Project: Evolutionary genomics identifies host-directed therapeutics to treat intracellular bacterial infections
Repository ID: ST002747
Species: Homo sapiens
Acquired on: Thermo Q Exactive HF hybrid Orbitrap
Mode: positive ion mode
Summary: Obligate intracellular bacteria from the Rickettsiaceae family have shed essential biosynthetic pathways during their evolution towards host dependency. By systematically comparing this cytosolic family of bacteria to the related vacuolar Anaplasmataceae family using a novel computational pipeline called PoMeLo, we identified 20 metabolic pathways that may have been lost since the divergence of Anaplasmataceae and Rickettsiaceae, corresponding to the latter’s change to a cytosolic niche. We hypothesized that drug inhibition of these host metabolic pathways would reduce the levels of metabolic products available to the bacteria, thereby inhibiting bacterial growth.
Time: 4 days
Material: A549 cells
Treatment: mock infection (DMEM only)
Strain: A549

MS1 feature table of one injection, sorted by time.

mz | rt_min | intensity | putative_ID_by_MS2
480.3448 | 1.72 | 3.2e7 | C24H51NO6P+
532.3035 | 1.74 | 1.2e7 |
550.3503 | 1.75 | 5.3e7 | C27H53NO8P+
482.3605 | 1.78 | 9.4e7 | LPC O-16:0, C24H52NO6P [M+H]+
438.2979 | 1.78 | 3.6e7 |
286.3104 | 1.81 | 2.7e7 |
508.3037 | 1.81 | 1.3e7 |
508.3765 | 1.93 | 1.4e7 |
530.3480 | 2.00 | 1.8e7 | C31H48NO6+
502.3164 | 2.00 | 1.2e7 |
529.3573 | 2.18 | 1.9e7 |
524.3713 | 2.30 | 6.6e7 | LPC 18:0, C26H54NO7P [M+H]+
482.3243 | 2.37 | 2.2e7 |
508.3764 | 2.60 | 1.6e7 |
408.2931 | 2.62 | 4.7e7 | C24H42NO2S+
510.3919 | 2.68 | 1.4e7 |
466.3293 | 2.70 | 1.8e7 |
431.3842 | 2.97 | 6.1e7 |
408.3083 | 2.97 | 4.0e7 |
228.1958 | 2.97 | 3.7e7 | C13H26NO2+
473.4313 | 2.97 | 3.1e7 |
487.4469 | 2.97 | 2.6e7 |
444.3795 | 2.97 | 1.4e7 |
417.3685 | 2.97 | 1.2e7 |
431.3843 | 3.09 | 4.8e7 |
228.1958 | 3.09 | 3.4e7 |
408.3083 | 3.09 | 2.9e7 |
473.4313 | 3.09 | 2.7e7 |
244.1907 | 3.09 | 1.5e7 | C13H26NO3+
444.3796 | 3.09 | 1.3e7 |
417.3687 | 3.09 | 1.2e7 |
487.4469 | 3.10 | 2.5e7 |
370.3681 | 3.38 | 1.5e7 | C23H48NO2+
494.3609 | 3.39 | 1.4e7 |
734.5689 | 3.51 | 1.2e7 |
413.2660 | 3.52 | 9.2e7 |
803.5431 | 3.52 | 2.1e7 |
391.2841 | 3.53 | 1.8e8 |
478.3891 | 3.53 | 6.3e7 | C29H52NO4+
492.4047 | 3.53 | 5.8e7 |
436.3420 | 3.53 | 3.9e7 | C26H46NO4+
464.3734 | 3.53 | 1.2e7 | C28H50NO4+
368.4251 | 3.64 | 1.2e7 | C25H54N+
884.5438 | 3.72 | 2.9e7 |
338.3414 | 3.80 | 4.3e7 |
675.6761 | 3.80 | 2.4e7 |
673.5280 | 3.80 | 1.9e7 | SM 32:2;O2, C37H73N2O6P [M+H]+
762.6005 | 3.85 | 1.2e7 | PC 34:0, C42H84NO8P [M+H]+
398.3992 | 3.89 | 1.6e7 | C25H52NO2+
676.4912 | 3.98 | 2.3e7 | PC 28:1, C36H70NO8P [M+H]+
776.5798 | 4.04 | 3.9e7 |
676.4912 | 4.07 | 1.9e7 | PC 28:1, C36H70NO8P [M+H]+
702.5065 | 4.13 | 7.0e7 | PC 30:2, C38H72NO8P [M+H]+
608.4647 | 4.17 | 2.0e7 | LPC 24:0, C32H66NO7P [M+H]+
634.4803 | 4.18 | 3.9e7 | C34H68NO7P [M+H]+
728.5220 | 4.19 | 1.2e8 | PC 32:3, C40H74NO8P [M+H]+
838.5587 | 4.19 | 6.8e7 |
1153.7197 | 4.21 | 1.2e7 |
750.5639 | 4.23 | 1.9e7 |
690.5063 | 4.23 | 1.3e7 | PC 29:1, C37H72NO8P [M+H]+
675.5432 | 4.25 | 7.3e8 | SM 32:1;O2, C37H75N2O6P [M+H]+
697.5250 | 4.25 | 1.7e7 |
764.5436 | 4.25 | 1.2e7 |
804.6106 | 4.31 | 3.3e7 |
776.5794 | 4.31 | 2.2e7 |
778.5377 | 4.33 | 2.4e7 | PC 36:6, C44H76NO8P [M+H]+
678.5065 | 4.33 | 7.3e8 |
1356.0054 | 4.33 | 3.4e7 |
1379.0586 | 4.34 | 2.4e7 |
701.5588 | 4.35 | 6.6e8 | SM 34:2;O2, C39H77N2O6P [M+H]+
804.5531 | 4.39 | 5.4e7 | PC 38:7, C46H78NO8P [M+H]+
716.5215 | 4.39 | 2.0e7 | C39H75NO8P+
790.5590 | 4.39 | 1.8e7 |
726.5040 | 4.40 | 1.5e7 | C38H74NNaO8P+
1408.0359 | 4.42 | 1.0e8 |
704.5221 | 4.43 | 1.6e9 | C38H74NO8P [M+H]+
706.5281 | 4.43 | 1.7e8 |
876.5588 | 4.43 | 3.7e7 |
852.5591 | 4.44 | 3.1e7 | PI 34:2, C43H79O13P [M+NH4]+
677.5589 | 4.45 | 3.9e7 | SM 32:0;O2, C37H77N2O6P [M+H]+
754.5375 | 4.47 | 1.5e8 |
902.5747 | 4.48 | 6.9e7 | PI 38:5, C47H81O13P [M+NH4]+
625.5189 | 4.48 | 1.2e7 |
903.5779 | 4.50 | 3.6e7 |
705.5252 | 4.51 | 7.0e8 |
1434.0517 | 4.51 | 1.1e8 |
692.5221 | 4.53 | 1.8e7 | PC 29:0, C37H74NO8P [M+H]+
301.7911 | 4.53 | 1.3e7 |
689.5589 | 4.54 | 2.8e8 |
734.4957 | 4.54 | 5.7e7 | PS 32:1, C38H72NO10P [M+H]+
781.5567 | 4.55 | 7.6e7 |
830.5685 | 4.55 | 1.4e7 |
1510.0836 | 4.56 | 1.7e7 |
730.5378 | 4.58 | 2.5e9 |
1460.0674 | 4.58 | 1.8e8 |
760.5117 | 4.60 | 5.0e7 | PS 34:2, C40H74NO10P [M+H]+
692.5220 | 4.63 | 8.4e7 | PC 29:0, C37H74NO8P [M+H]+
780.5532 | 4.64 | 1.5e8 | PC 36:5, C44H78NO8P [M+H]+
1486.0834 | 4.66 | 6.2e7 |
1511.0867 | 4.67 | 1.3e7 |
